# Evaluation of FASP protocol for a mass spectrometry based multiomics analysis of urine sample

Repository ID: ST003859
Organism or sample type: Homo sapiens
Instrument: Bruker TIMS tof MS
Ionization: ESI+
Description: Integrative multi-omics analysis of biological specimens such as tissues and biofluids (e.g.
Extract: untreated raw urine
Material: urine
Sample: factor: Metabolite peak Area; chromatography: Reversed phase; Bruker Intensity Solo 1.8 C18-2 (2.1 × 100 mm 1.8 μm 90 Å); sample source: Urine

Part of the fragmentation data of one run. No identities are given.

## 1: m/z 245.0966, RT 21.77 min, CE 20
- 43.053 : 671
- 44.558 : 123
- 56.039 : 274
- 57.068 : 999
- 87.846 : 123
- 88.717 : 123
- 92.690 : 123
- 94.716 : 123
- 101.642 : 123
- 109.011 : 684
- 135.814 : 123
- 139.114 : 123
- 157.977 : 315
- 161.122 : 123
- 190.918 : 123
- 205.124 : 123
- 228.837 : 123
- 240.940 : 123

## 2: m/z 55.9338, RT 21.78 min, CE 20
- 54.632 : 20
- 55.934 : 999

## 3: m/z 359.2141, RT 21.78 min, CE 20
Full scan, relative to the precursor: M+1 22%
- 61.038 : 966
- 153.941 : 266
- 166.933 : 816
- 175.101 : 433
- 219.870 : 649
- 221.942 : 516
- 226.867 : 150
- 238.063 : 150
- 255.855 : 566
- 287.049 : 150
- 315.950 : 966
- 359.218 : 999

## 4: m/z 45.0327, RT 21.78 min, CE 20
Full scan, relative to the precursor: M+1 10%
- 40.725 : 999

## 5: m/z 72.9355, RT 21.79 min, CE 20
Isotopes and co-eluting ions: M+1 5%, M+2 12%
- 44.452 : 200
- 51.427 : 200
- 55.934 : 999
- 57.842 : 200
- 62.604 : 200

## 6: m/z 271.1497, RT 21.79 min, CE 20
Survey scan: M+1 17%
- 44.049 : 563
- 55.935 : 266
- 87.969 : 478
- 116.957 : 563
- 125.865 : 96
- 130.979 : 436
- 132.902 : 617
- 150.932 : 670
- 167.063 : 340
- 168.944 : 617
- 196.778 : 96
- 237.902 : 96
- 254.244 : 999

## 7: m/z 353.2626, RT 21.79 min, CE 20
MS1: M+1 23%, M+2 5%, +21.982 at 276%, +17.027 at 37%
- 46.952 : 73
- 57.068 : 349
- 61.041 : 999
- 70.055 : 73
- 113.871 : 154
- 113.931 : 73
- 121.062 : 73
- 144.100 : 73
- 165.897 : 73
- 171.904 : 341
- 176.854 : 73
- 191.917 : 146
- 197.136 : 73
- 216.016 : 73
- 232.892 : 146
- 236.014 : 244
- 256.925 : 73
- 260.916 : 73
- 262.706 : 73
- 276.991 : 235
- 280.907 : 179
- 294.063 : 292
- 309.992 : 73

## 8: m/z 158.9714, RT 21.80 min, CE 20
- 43.239 : 71
- 46.799 : 71
- 49.941 : 71
- 49.979 : 71
- 52.181 : 71
- 52.974 : 79
- 55.933 : 519
- 55.956 : 346
- 56.152 : 71
- 56.932 : 260
- 56.941 : 999
- 57.942 : 346
- 59.048 : 220
- 60.776 : 71
- 62.411 : 71
- 70.956 : 299
- 72.013 : 71
- 72.938 : 378
- 92.188 : 71
- 116.995 : 307
- 127.654 : 71
- 143.927 : 385
- 148.377 : 71

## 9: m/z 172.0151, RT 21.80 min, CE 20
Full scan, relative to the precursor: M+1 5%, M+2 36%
- 50.218 : 999
- 64.714 : 999
- 92.258 : 999
- 96.855 : 999
- 111.087 : 999
- 112.540 : 999
- 158.430 : 999
- 161.309 : 999

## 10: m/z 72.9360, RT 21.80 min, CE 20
- 45.464 : 36
- 49.017 : 36
- 55.934 : 999
- 56.922 : 51
- 72.936 : 276

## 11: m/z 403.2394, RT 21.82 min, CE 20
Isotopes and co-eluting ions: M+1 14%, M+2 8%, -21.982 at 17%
- 137.123 : 108
- 201.016 : 108
- 226.111 : 108
- 248.830 : 493
- 253.956 : 253
- 280.106 : 241
- 286.884 : 289
- 292.016 : 108
- 309.831 : 108
- 351.899 : 108
- 366.714 : 578
- 400.953 : 108
- 403.245 : 999

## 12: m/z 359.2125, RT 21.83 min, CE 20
- 42.594 : 152
- 43.602 : 322
- 44.017 : 152
- 47.660 : 152
- 51.132 : 152
- 57.033 : 677
- 57.070 : 965
- 61.039 : 948
- 63.873 : 152
- 65.386 : 152
- 66.233 : 152
- 210.877 : 390
- 251.857 : 643
- 267.266 : 576
- 344.637 : 152
- 359.214 : 999

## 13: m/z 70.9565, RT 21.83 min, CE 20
- 42.950 : 93
- 49.412 : 93
- 55.934 : 999
- 62.839 : 93
- 68.295 : 93
- 69.004 : 93

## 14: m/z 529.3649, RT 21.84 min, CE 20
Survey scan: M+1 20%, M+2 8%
- 72.088 : 980
- 138.821 : 170
- 147.841 : 170
- 179.001 : 170
- 182.177 : 170
- 214.186 : 170
- 239.958 : 170
- 252.825 : 584
- 260.774 : 170
- 263.114 : 170
- 275.077 : 170
- 279.834 : 735
- 284.846 : 716
- 315.185 : 415
- 318.910 : 170
- 338.346 : 170
- 340.311 : 999
- 341.742 : 170
- 363.018 : 170
- 374.806 : 452
- 377.730 : 170
- 385.171 : 170
- 389.924 : 170
- 400.346 : 170
- 416.680 : 170
- 434.952 : 170
- 441.318 : 509
- 441.542 : 170
- 489.674 : 170
- 510.679 : 170

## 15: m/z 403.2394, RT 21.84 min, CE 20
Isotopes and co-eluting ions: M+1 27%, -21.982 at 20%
- 90.948 : 420
- 125.070 : 136
- 136.832 : 102
- 139.055 : 102
- 158.189 : 102
- 181.110 : 102
- 195.040 : 102
- 233.877 : 272
- 250.854 : 261
- 258.325 : 193
- 301.915 : 102
- 308.947 : 102
- 360.794 : 102
- 403.239 : 999

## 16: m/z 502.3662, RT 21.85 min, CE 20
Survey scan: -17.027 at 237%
- 60.014 : 191
- 90.898 : 191
- 113.878 : 191
- 132.920 : 872
- 181.161 : 191
- 199.846 : 191
- 245.191 : 191
- 292.166 : 191
- 311.299 : 701
- 313.004 : 191
- 330.650 : 191
- 331.208 : 191
- 368.727 : 191
- 381.295 : 999
- 382.664 : 191
- 399.114 : 191
- 414.354 : 191
- 419.077 : 191
- 440.951 : 191
- 452.418 : 191
- 477.398 : 191

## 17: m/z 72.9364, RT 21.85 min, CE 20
- 45.033 : 123
- 45.500 : 18
- 55.934 : 999
- 57.371 : 31
- 57.431 : 18
- 68.254 : 18
- 68.722 : 18
- 71.119 : 18
- 72.936 : 210

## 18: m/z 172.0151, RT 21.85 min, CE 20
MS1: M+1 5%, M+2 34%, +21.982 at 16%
- 53.042 : 975
- 70.034 : 219
- 114.957 : 999
- 127.052 : 219
- 168.190 : 219

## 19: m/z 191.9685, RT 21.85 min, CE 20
- 41.162 : 155
- 44.515 : 155
- 49.313 : 155
- 55.934 : 448
- 65.132 : 155
- 72.944 : 155
- 75.733 : 155
- 95.818 : 155
- 97.437 : 155
- 99.747 : 155
- 118.943 : 999
- 125.822 : 155
- 147.120 : 155
- 188.252 : 155

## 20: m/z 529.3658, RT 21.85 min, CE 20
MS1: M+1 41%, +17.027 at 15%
- 45.033 : 999
- 45.045 : 209
- 108.037 : 99
- 122.960 : 99
- 126.147 : 99
- 165.090 : 483
- 170.863 : 571
- 177.109 : 560
- 209.114 : 571
- 260.708 : 99
- 286.046 : 99
- 295.202 : 99
- 298.076 : 99
- 303.293 : 99
- 341.382 : 99
- 366.678 : 99
- 379.274 : 318
- 380.803 : 351
- 407.732 : 692
- 407.755 : 230
- 414.149 : 99
- 423.723 : 99
- 429.764 : 373
- 442.013 : 110
- 443.780 : 527
- 463.734 : 99
- 507.403 : 99
- 524.409 : 99
- 529.368 : 132

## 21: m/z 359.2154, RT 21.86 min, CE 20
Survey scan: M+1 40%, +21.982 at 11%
- 55.936 : 660
- 74.977 : 152
- 115.967 : 406
- 133.918 : 356
- 140.020 : 152
- 155.857 : 796
- 185.888 : 999
- 187.911 : 152
- 193.931 : 525
- 225.959 : 152
- 243.900 : 356
- 245.959 : 390
- 266.834 : 152
- 269.910 : 660
- 310.717 : 152
- 337.970 : 660
- 359.214 : 305

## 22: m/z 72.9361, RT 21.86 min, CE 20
- 49.520 : 72
- 49.901 : 72
- 55.933 : 999
- 62.351 : 72
- 64.687 : 72
- 72.937 : 443

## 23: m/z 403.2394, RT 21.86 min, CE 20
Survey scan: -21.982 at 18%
- 87.867 : 166
- 106.942 : 166
- 128.944 : 166
- 145.928 : 222
- 157.894 : 999
- 171.099 : 166
- 245.842 : 777
- 260.876 : 647
- 275.831 : 888
- 296.023 : 555
- 297.959 : 629
- 302.767 : 166
- 302.855 : 166
- 360.874 : 500
- 390.837 : 166
- 399.120 : 166
- 403.238 : 518

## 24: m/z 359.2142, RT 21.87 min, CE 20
- 67.015 : 158
- 81.936 : 158
- 106.851 : 158
- 151.912 : 158
- 153.009 : 158
- 163.039 : 158
- 167.917 : 666
- 172.859 : 754
- 173.857 : 158
- 182.080 : 158
- 192.880 : 789
- 222.870 : 158
- 225.926 : 158
- 243.940 : 666
- 251.714 : 158
- 260.913 : 999
- 265.252 : 158
- 305.228 : 158
- 306.669 : 158
- 336.976 : 841
- 348.387 : 158
- 349.795 : 614

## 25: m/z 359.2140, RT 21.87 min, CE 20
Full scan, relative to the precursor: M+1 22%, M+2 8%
- 40.927 : 143
- 55.017 : 745
- 55.933 : 999
- 92.016 : 143
- 95.119 : 143
- 99.948 : 143
- 103.090 : 143
- 159.891 : 143
- 166.929 : 745
- 176.081 : 143
- 188.871 : 491
- 202.025 : 143
- 210.854 : 143
- 216.830 : 317
- 228.966 : 650
- 255.180 : 159
- 260.908 : 143
- 319.011 : 143
- 330.911 : 143

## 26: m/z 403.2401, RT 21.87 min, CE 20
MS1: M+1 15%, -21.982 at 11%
- 40.016 : 237
- 46.908 : 237
- 59.934 : 237
- 60.982 : 237
- 67.054 : 973
- 72.031 : 237
- 98.948 : 237
- 110.968 : 237
- 112.989 : 841
- 129.918 : 368
- 173.968 : 526
- 194.851 : 447
- 196.972 : 237
- 231.263 : 237
- 281.860 : 342
- 292.292 : 237
- 295.729 : 999
- 295.872 : 789
- 308.895 : 736
- 353.972 : 237

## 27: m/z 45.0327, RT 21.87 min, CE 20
- 40.271 : 999

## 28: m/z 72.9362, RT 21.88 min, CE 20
- 40.112 : 25
- 44.265 : 25
- 44.864 : 25
- 45.846 : 25
- 52.688 : 25
- 55.934 : 999
- 55.963 : 28
- 69.608 : 25
- 72.936 : 136

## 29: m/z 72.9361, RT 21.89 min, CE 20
- 49.065 : 24
- 53.939 : 76
- 55.934 : 999
- 60.168 : 24
- 66.859 : 24
- 72.938 : 191

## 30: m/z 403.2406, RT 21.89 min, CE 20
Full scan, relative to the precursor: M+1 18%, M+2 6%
- 54.986 : 30
- 55.053 : 166
- 67.922 : 30
- 145.963 : 133
- 167.176 : 46
- 181.874 : 133
- 204.130 : 30
- 268.815 : 176
- 270.152 : 53
- 318.186 : 30
- 321.988 : 30
- 334.698 : 33
- 344.905 : 30
- 383.156 : 30
- 391.241 : 30
- 403.238 : 999

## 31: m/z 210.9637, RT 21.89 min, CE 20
- 108.982 : 999
- 131.066 : 187
- 193.232 : 187
- 203.202 : 187

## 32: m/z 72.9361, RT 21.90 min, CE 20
- 55.932 : 999
- 60.911 : 184
- 71.236 : 184
- 72.939 : 856

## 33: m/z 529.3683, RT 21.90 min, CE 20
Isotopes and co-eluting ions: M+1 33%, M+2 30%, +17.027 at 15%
- 40.958 : 219
- 53.056 : 219
- 73.027 : 999
- 180.996 : 219
- 190.876 : 536
- 204.885 : 755
- 247.800 : 219
- 258.828 : 219
- 283.990 : 219
- 291.225 : 366
- 300.758 : 219
- 319.177 : 219
- 321.334 : 219
- 340.031 : 828
- 363.782 : 463
- 366.305 : 219
- 382.929 : 707
- 438.979 : 219
- 451.369 : 219
- 479.241 : 219
- 487.798 : 926
- 513.503 : 219
- 529.371 : 585

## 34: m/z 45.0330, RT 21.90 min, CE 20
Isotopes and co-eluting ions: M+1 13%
- 44.852 : 999

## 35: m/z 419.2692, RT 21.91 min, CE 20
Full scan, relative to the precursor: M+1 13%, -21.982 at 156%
- 68.046 : 97
- 68.054 : 97
- 92.935 : 97
- 97.947 : 97
- 106.994 : 97
- 169.066 : 97
- 176.989 : 354
- 329.851 : 333
- 356.697 : 97
- 359.222 : 559
- 363.956 : 107
- 385.344 : 408
- 387.346 : 97
- 404.792 : 290
- 419.268 : 999

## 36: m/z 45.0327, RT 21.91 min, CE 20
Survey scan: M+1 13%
- 40.684 : 191
- 43.017 : 999

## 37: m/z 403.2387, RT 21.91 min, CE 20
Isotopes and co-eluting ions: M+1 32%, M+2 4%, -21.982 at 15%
- 41.015 : 106
- 73.978 : 106
- 94.990 : 106
- 105.903 : 106
- 105.921 : 106
- 150.001 : 106
- 158.939 : 106
- 204.045 : 106
- 220.876 : 435
- 246.991 : 106
- 248.911 : 388
- 255.245 : 106
- 263.877 : 400
- 280.907 : 435
- 288.820 : 494
- 291.777 : 106
- 302.352 : 106
- 312.121 : 106
- 350.791 : 153
- 403.237 : 999

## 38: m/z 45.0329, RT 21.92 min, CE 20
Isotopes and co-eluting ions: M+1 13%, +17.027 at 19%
- 43.063 : 999

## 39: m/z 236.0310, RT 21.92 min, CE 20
- 40.969 : 906
- 107.009 : 500
- 120.010 : 166
- 151.073 : 999
- 154.902 : 703
- 154.942 : 166
- 158.972 : 796
- 165.100 : 166
- 200.896 : 166

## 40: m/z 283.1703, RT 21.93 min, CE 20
- 45.033 : 999
- 45.710 : 37
- 50.130 : 37
- 53.342 : 108
- 53.696 : 67
- 57.070 : 416
- 63.479 : 37
- 68.764 : 37
- 71.084 : 429
- 76.377 : 37
- 80.827 : 37
- 111.042 : 187
- 117.816 : 37
- 124.069 : 37
- 146.946 : 246
- 163.025 : 117
- 247.241 : 142
- 252.405 : 204
- 256.261 : 142
